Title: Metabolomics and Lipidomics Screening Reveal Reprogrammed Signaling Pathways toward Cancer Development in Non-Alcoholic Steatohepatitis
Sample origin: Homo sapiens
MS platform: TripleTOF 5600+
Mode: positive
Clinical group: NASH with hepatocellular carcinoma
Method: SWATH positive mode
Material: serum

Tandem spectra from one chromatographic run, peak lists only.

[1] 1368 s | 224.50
{67.053, 75}  {81.069, 97}
{93.068, 64}  {95.084, 98}
{135.114, 62}  {137.131, 56}
{149.021, 81}  {163.145, 69}
{205.157, 100}  {207.172, 81}

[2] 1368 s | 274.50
{57.069, 16}  {67.053, 18}
{69.069, 15}  {81.068, 28}
{95.084, 28}  {149.022, 100}
{245.226, 25}  {263.235, 30}
{265.251, 15}  {270.277, 29}

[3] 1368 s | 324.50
{95.084, 36}  {168.175, 32}
{245.223, 34}  {263.235, 40}
{281.246, 100}  {282.252, 48}
{283.260, 30}  {312.360, 31}
{313.275, 35}  {321.279, 40}

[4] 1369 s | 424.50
{389.338, 42}  {391.348, 21}
{401.340, 22}  {403.353, 41}
{405.369, 46}  {407.334, 32}
{411.324, 29}  {413.339, 53}
{415.355, 100}  {416.357, 27}

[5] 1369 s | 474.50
{391.356, 28}  {405.370, 17}
{415.355, 100}  {416.361, 77}
{433.366, 88}  {434.372, 87}
{451.375, 23}  {467.372, 29}
{469.387, 42}  {470.393, 22}

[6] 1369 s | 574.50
{281.248, 61}  {317.270, 36}
{551.371, 50}  {557.453, 100}
{558.459, 54}  {559.470, 75}
{560.469, 35}  {561.484, 57}
{562.486, 36}  {563.431, 59}

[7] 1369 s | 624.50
{557.451, 44}  {575.461, 59}
{593.476, 46}  {605.416, 100}
{606.422, 43}  {607.417, 67}
{609.447, 57}  {610.174, 53}
{613.420, 73}  {615.442, 69}

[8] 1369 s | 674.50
{439.205, 8}  {495.266, 31}
{496.273, 13}  {551.332, 33}
{552.336, 14}  {607.392, 45}
{608.395, 22}  {663.453, 100}
{664.458, 52}  {665.460, 18}

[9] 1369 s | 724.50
{309.276, 17}  {311.291, 29}
{551.324, 18}  {607.377, 28}
{663.448, 100}  {664.451, 49}
{701.400, 54}  {702.410, 30}
{717.489, 22}  {719.499, 18}

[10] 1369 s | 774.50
{309.277, 63}  {311.293, 100}
{752.563, 46}  {756.521, 45}
{758.227, 52}  {758.555, 42}
{761.512, 63}  {762.021, 51}
{763.525, 52}  {767.563, 47}

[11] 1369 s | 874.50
{309.275, 21}  {310.282, 5}
{850.541, 5}  {851.563, 5}
{855.599, 18}  {856.597, 8}
{868.596, 16}  {869.602, 9}
{871.574, 6}  {872.628, 100}

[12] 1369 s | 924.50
{309.277, 14}  {899.630, 8}
{900.645, 6}  {912.630, 14}
{913.637, 12}  {914.609, 6}
{916.654, 100}  {917.662, 66}
{918.656, 21}  {919.662, 5}

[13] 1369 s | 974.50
{309.277, 10}  {952.616, 8}
{955.645, 6}  {956.653, 18}
{957.685, 10}  {958.631, 6}
{960.119, 6}  {960.679, 100}
{961.675, 58}  {962.682, 15}

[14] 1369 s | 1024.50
{309.286, 18}  {1000.694, 23}
{1001.652, 31}  {1004.187, 29}
{1004.704, 100}  {1005.698, 67}
{1016.577, 20}  {1018.188, 20}
{1018.683, 12}  {1021.545, 15}

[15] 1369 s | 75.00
{53.039, 26}  {55.053, 20}
{58.067, 15}  {59.050, 78}
{60.044, 100}  {61.040, 28}
{65.037, 16}  {69.044, 51}
{70.065, 19}  {72.045, 15}

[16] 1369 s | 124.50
{59.050, 57}  {65.039, 100}
{73.065, 59}  {77.039, 78}
{79.053, 50}  {93.056, 77}
{106.065, 56}  {108.081, 88}
{109.011, 81}  {122.097, 91}

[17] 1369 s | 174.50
{55.053, 20}  {57.069, 15}
{69.068, 20}  {93.067, 15}
{102.090, 15}  {135.113, 30}
{149.023, 19}  {153.126, 20}
{158.096, 12}  {158.152, 100}

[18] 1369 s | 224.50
{67.053, 66}  {81.068, 83}
{93.068, 59}  {95.084, 97}
{149.023, 94}  {155.142, 81}
{163.148, 57}  {189.163, 67}
{205.159, 100}  {207.176, 90}

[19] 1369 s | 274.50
{57.069, 15}  {67.054, 19}
{81.069, 24}  {95.084, 22}
{135.116, 14}  {149.022, 100}
{245.226, 21}  {263.236, 30}
{265.251, 16}  {270.276, 33}

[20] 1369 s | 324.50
{81.070, 33}  {95.085, 31}
{198.147, 31}  {263.236, 39}
{281.247, 100}  {282.248, 53}
{283.260, 30}  {313.278, 49}
{319.270, 31}  {321.275, 38}

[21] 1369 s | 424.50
{389.339, 38}  {403.354, 43}
{405.368, 60}  {407.345, 33}
{411.325, 33}  {413.340, 58}
{415.354, 100}  {416.355, 28}
{417.343, 25}  {419.347, 24}

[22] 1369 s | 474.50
{391.354, 26}  {415.354, 89}
{416.358, 34}  {433.364, 100}
{434.369, 54}  {449.360, 18}
{451.374, 27}  {467.371, 32}
{469.385, 50}  {470.388, 22}

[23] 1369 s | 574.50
{279.232, 38}  {281.248, 98}
{317.269, 49}  {551.372, 55}
{557.362, 72}  {557.456, 70}
{558.464, 43}  {559.469, 100}
{561.484, 54}  {563.430, 68}

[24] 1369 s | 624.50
{575.470, 76}  {603.406, 45}
{605.419, 100}  {607.414, 58}
{609.455, 49}  {610.182, 61}
{613.422, 94}  {615.448, 71}
{617.459, 48}  {619.464, 46}

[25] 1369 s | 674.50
{439.201, 8}  {495.262, 27}
{496.265, 12}  {551.326, 31}
{552.329, 14}  {607.388, 38}
{608.390, 16}  {663.452, 100}
{664.456, 53}  {665.457, 16}

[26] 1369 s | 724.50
{311.294, 41}  {551.331, 23}
{607.389, 31}  {663.454, 100}
{664.455, 39}  {701.402, 59}
{702.409, 34}  {708.502, 21}
{709.490, 31}  {714.545, 26}

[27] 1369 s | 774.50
{184.074, 46}  {309.281, 57}
{311.296, 100}  {755.504, 40}
{756.543, 39}  {758.565, 52}
{761.520, 99}  {762.025, 42}
{762.528, 49}  {763.514, 37}

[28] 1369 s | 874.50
{157.121, 4}  {309.276, 19}
{310.285, 4}  {851.551, 5}
{855.602, 11}  {856.607, 5}
{868.604, 11}  {869.600, 7}
{870.561, 4}  {872.628, 100}

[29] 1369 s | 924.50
{309.275, 18}  {899.668, 7}
{911.597, 6}  {912.627, 14}
{913.611, 7}  {914.638, 8}
{916.650, 100}  {917.652, 64}
{918.660, 15}  {919.658, 8}

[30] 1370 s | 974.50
{309.277, 12}  {943.619, 6}
{955.640, 9}  {956.654, 38}
{957.659, 9}  {960.144, 6}
{960.676, 100}  {961.691, 84}
{962.675, 20}  {965.615, 8}
